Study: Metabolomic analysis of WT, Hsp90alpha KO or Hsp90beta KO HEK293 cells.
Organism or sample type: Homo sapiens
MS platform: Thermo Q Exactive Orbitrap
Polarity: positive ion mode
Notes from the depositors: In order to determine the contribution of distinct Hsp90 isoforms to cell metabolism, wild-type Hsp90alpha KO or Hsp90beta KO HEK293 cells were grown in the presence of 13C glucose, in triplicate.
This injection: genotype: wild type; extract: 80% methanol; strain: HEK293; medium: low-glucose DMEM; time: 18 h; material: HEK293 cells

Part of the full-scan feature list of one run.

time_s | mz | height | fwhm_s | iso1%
526 | 229.070 | 3.4e4 | 7 | -
526 | 498.156 | 3.3e4 | 10 | -
526 | 199.180 | 3.0e4 | 52 | -
527 | 355.042 | 3.5e5 | 11 | 11
527 | 333.060 | 2.0e5 | 10 | -
527 | 167.048 | 1.9e5 | 68 | -
527 | 339.064 | 1.8e5 | 10 | 22
527 | 250.050 | 1.6e5 | 17 | -
527 | 514.134 | 1.1e5 | 10 | -
527 | 205.082 | 5.7e4 | 16 | -
527 | 180.044 | 5.7e4 | 31 | -
527 | 228.097 | 5.6e4 | 14 | -
527 | 524.077 | 5.1e4 | 9 | -
527 | 156.149 | 4.5e4 | 10 | -
527 | 138.066 | 4.4e4 | 85 | -
527 | 195.074 | 4.2e4 | 16 | -
527 | 392.130 | 4.0e4 | 16 | -
527 | 286.119 | 3.8e4 | 11 | -
527 | 518.060 | 3.8e4 | 6 | -
527 | 258.108 | 3.5e4 | 12 | -
527 | 457.190 | 3.0e4 | 10 | -
528 | 146.081 | 1.4e5 | 20 | -
528 | 339.077 | 9.0e4 | 10 | -
528 | 366.070 | 7.2e4 | 15 | -
528 | 146.165 | 6.1e4 | 35 | -
528 | 403.111 | 5.5e4 | 17 | -
528 | 203.223 | 5.3e4 | 35 | -
528 | 102.131 | 4.6e4 | 19 | -
528 | 103.125 | 3.6e4 | 139 | -
528 | 207.159 | 3.4e4 | 55 | -
529 | 225.072 | 1.8e5 | 68 | 11
529 | 268.060 | 8.0e4 | 19 | -
529 | 582.272 | 6.2e4 | 13 | -
529 | 230.051 | 4.5e4 | 12 | -
529 | 158.081 | 4.0e4 | 85 | -
529 | 246.028 | 3.6e4 | 11 | -
529 | 464.161 | 3.6e4 | 11 | -
529 | 172.096 | 3.0e4 | 44 | -
531 | 134.081 | 1.3e5 | 19 | -
531 | 420.197 | 1.0e5 | 44 | -
531 | 144.081 | 5.9e4 | 28 | -
531 | 331.002 | 4.2e4 | 60 | -
531 | 206.060 | 3.9e4 | 15 | -
531 | 227.034 | 3.2e4 | 9 | -
531 | 148.039 | 3.1e4 | 26 | -
532 | 244.129 | 1.8e5 | 14 | -
532 | 302.031 | 8.4e4 | 21 | -
532 | 343.057 | 6.5e4 | 26 | -
532 | 268.010 | 6.2e4 | 16 | -
532 | 161.092 | 5.9e4 | 17 | -
532 | 246.108 | 5.5e4 | 18 | -
532 | 327.079 | 5.0e4 | 26 | -
532 | 98.975 | 4.7e4 | 34 | -
532 | 252.032 | 4.1e4 | 15 | -
532 | 199.169 | 3.6e4 | 47 | -
532 | 284.143 | 3.2e4 | 25 | -
532 | 435.208 | 3.0e4 | 8 | -
533 | 200.023 | 2.6e5 | 71 | -
533 | 185.021 | 7.9e4 | 45 | -
533 | 384.033 | 3.0e4 | 11 | -
534 | 89.115 | 4.4e4 | 80 | -
534 | 179.994 | 3.8e4 | 38 | -
534 | 181.163 | 3.0e4 | 46 | -
536 | 222.005 | 3.3e5 | 40 | 8
536 | 251.125 | 7.6e4 | 14 | -
536 | 180.978 | 4.0e4 | 38 | -
536 | 308.048 | 3.4e4 | 13 | -
537 | 206.027 | 8.3e4 | 43 | -
537 | 130.154 | 3.5e4 | 23 | -
537 | 477.218 | 3.1e4 | 15 | -
538 | 203.102 | 1.5e5 | 15 | -
538 | 276.081 | 7.8e4 | 19 | -
538 | 152.038 | 5.6e4 | 15 | -
539 | 232.118 | 3.7e5 | 22 | 11
539 | 254.099 | 4.4e4 | 15 | -
539 | 257.074 | 3.2e4 | 11 | -
539 | 348.058 | 3.1e4 | 20 | -
541 | 247.079 | 1.8e5 | 15 | 11
541 | 132.065 | 1.5e5 | 15 | -
541 | 219.071 | 5.0e4 | 13 | -
541 | 281.113 | 4.7e4 | 23 | -
542 | 197.089 | 3.2e5 | 15 | 8
542 | 203.015 | 1.8e5 | 14 | -
542 | 298.045 | 7.0e4 | 14 | -
542 | 126.074 | 4.3e4 | 76 | -
542 | 282.068 | 4.0e4 | 14 | -
542 | 255.107 | 3.2e4 | 10 | -
542 | 279.001 | 3.0e4 | 13 | -
543 | 106.086 | 1.0e5 | 18 | -
543 | 293.063 | 5.7e4 | 17 | -
543 | 272.134 | 5.2e4 | 14 | -
543 | 287.074 | 4.5e4 | 15 | -
543 | 271.096 | 3.0e4 | 17 | -
543 | 100.039 | 3.0e4 | 47 | -
545 | 211.088 | 2.3e5 | 15 | -
545 | 147.076 | 1.6e5 | 13 | -
545 | 262.981 | 7.7e4 | 37 | -
545 | 241.022 | 5.2e4 | 23 | -
545 | 117.066 | 4.4e4 | 25 | -
545 | 130.164 | 3.7e4 | 34 | -
546 | 197.058 | 2.8e5 | 20 | -
546 | 281.054 | 1.2e5 | 17 | -
546 | 186.112 | 9.4e4 | 38 | -
546 | 148.993 | 3.9e4 | 37 | -
546 | 270.106 | 3.0e4 | 17 | -
546 | 194.102 | 3.0e4 | 18 | -
546 | 112.076 | 2.9e4 | 48 | -
547 | 248.124 | 9.9e4 | 14 | -
547 | 265.076 | 8.6e4 | 17 | -
547 | 378.132 | 6.1e4 | 15 | -
547 | 303.036 | 5.7e4 | 17 | -
547 | 363.057 | 3.5e4 | 14 | -
548 | 186.107 | 5.4e4 | 34 | -
548 | 322.080 | 4.8e4 | 15 | -
548 | 406.131 | 4.6e4 | 27 | -
548 | 247.004 | 4.5e4 | 37 | -
548 | 238.012 | 4.0e4 | 23 | -
548 | 218.113 | 3.5e4 | 24 | -
550 | 194.048 | 1.8e5 | 20 | -
550 | 197.053 | 3.9e4 | 13 | -
551 | 287.059 | 4.4e4 | 19 | -
551 | 156.138 | 3.1e4 | 92 | -
552 | 207.097 | 7.9e4 | 11 | -
552 | 238.074 | 3.8e4 | 11 | -
552 | 505.078 | 2.9e4 | 14 | -
553 | 429.092 | 2.3e5 | 14 | 13
553 | 388.138 | 2.2e5 | 15 | -
553 | 412.127 | 1.7e5 | 15 | 15
553 | 410.120 | 4.7e4 | 15 | -
553 | 464.102 | 4.2e4 | 15 | -
555 | 177.087 | 1.6e5 | 14 | -
555 | 389.142 | 1.0e5 | 17 | -
555 | 230.113 | 5.6e4 | 32 | -
555 | 434.108 | 5.2e4 | 15 | -
555 | 102.131 | 4.8e4 | 17 | -
556 | 371.113 | 1.1e5 | 15 | -
556 | 159.076 | 5.2e4 | 17 | -
556 | 386.078 | 3.6e4 | 15 | -
556 | 239.139 | 3.4e4 | 47 | -
556 | 166.044 | 3.4e4 | 13 | -
556 | 596.216 | 2.9e4 | 11 | -
557 | 260.171 | 7.8e4 | 15 | -
557 | 594.139 | 3.0e4 | 11 | -
559 | 247.140 | 2.8e5 | 14 | 10
559 | 588.121 | 3.6e4 | 10 | -
559 | 283.126 | 3.2e4 | 19 | -
560 | 204.009 | 1.6e5 | 11 | -
560 | 286.003 | 6.8e4 | 14 | -
560 | 353.081 | 6.5e4 | 9 | -
560 | 146.019 | 5.2e4 | 45 | -
560 | 250.150 | 5.1e4 | 13 | -
560 | 248.043 | 2.9e4 | 11 | -
561 | 149.027 | 3.8e5 | 13 | 7
561 | 148.097 | 1.9e5 | 37 | -
561 | 183.043 | 1.6e5 | 13 | -
561 | 245.026 | 9.9e4 | 14 | -
561 | 286.053 | 9.8e4 | 14 | -
561 | 375.063 | 9.1e4 | 10 | -
561 | 256.090 | 6.1e4 | 11 | -
561 | 397.045 | 6.1e4 | 10 | -
561 | 369.046 | 6.0e4 | 11 | -
561 | 227.007 | 5.8e4 | 11 | -
561 | 167.053 | 5.4e4 | 13 | -
561 | 74.024 | 4.2e4 | 11 | -
561 | 225.991 | 4.0e4 | 15 | -
561 | 294.994 | 3.6e4 | 13 | -
561 | 353.068 | 3.4e4 | 10 | -
561 | 180.087 | 3.3e4 | 34 | -
561 | 331.099 | 3.2e4 | 9 | -
562 | 229.118 | 1.4e5 | 30 | -
562 | 350.153 | 8.7e4 | 14 | -
562 | 234.108 | 8.1e4 | 13 | -
562 | 401.214 | 6.1e4 | 19 | -
562 | 243.109 | 5.8e4 | 15 | -
562 | 270.025 | 5.7e4 | 13 | -
562 | 206.102 | 4.6e4 | 15 | -
562 | 168.065 | 3.8e4 | 52 | -
562 | 254.080 | 3.5e4 | 14 | -
562 | 375.050 | 3.1e4 | 13 | -
562 | 250.009 | 3.0e4 | 13 | -
562 | 250.139 | 3.0e4 | 18 | -
564 | 261.144 | 1.2e5 | 20 | -
564 | 344.133 | 4.6e4 | 13 | -
564 | 391.027 | 4.6e4 | 10 | -
564 | 225.029 | 3.5e4 | 50 | -
564 | 234.098 | 3.5e4 | 55 | -
564 | 390.083 | 3.3e4 | 9 | -
564 | 130.154 | 3.2e4 | 22 | -
564 | 372.135 | 3.1e4 | 11 | -
565 | 107.967 | 6.3e4 | 41 | -
565 | 263.073 | 3.2e4 | 14 | -
566 | 128.953 | 2.2e5 | 37 | -
566 | 269.081 | 1.1e5 | 11 | -
566 | 198.089 | 1.0e5 | 16 | -
566 | 290.159 | 8.5e4 | 13 | -
566 | 263.061 | 4.2e4 | 10 | -
566 | 279.038 | 4.1e4 | 11 | -
566 | 307.040 | 3.5e4 | 9 | -
566 | 169.133 | 3.3e4 | 49 | -
567 | 285.058 | 9.7e4 | 11 | -
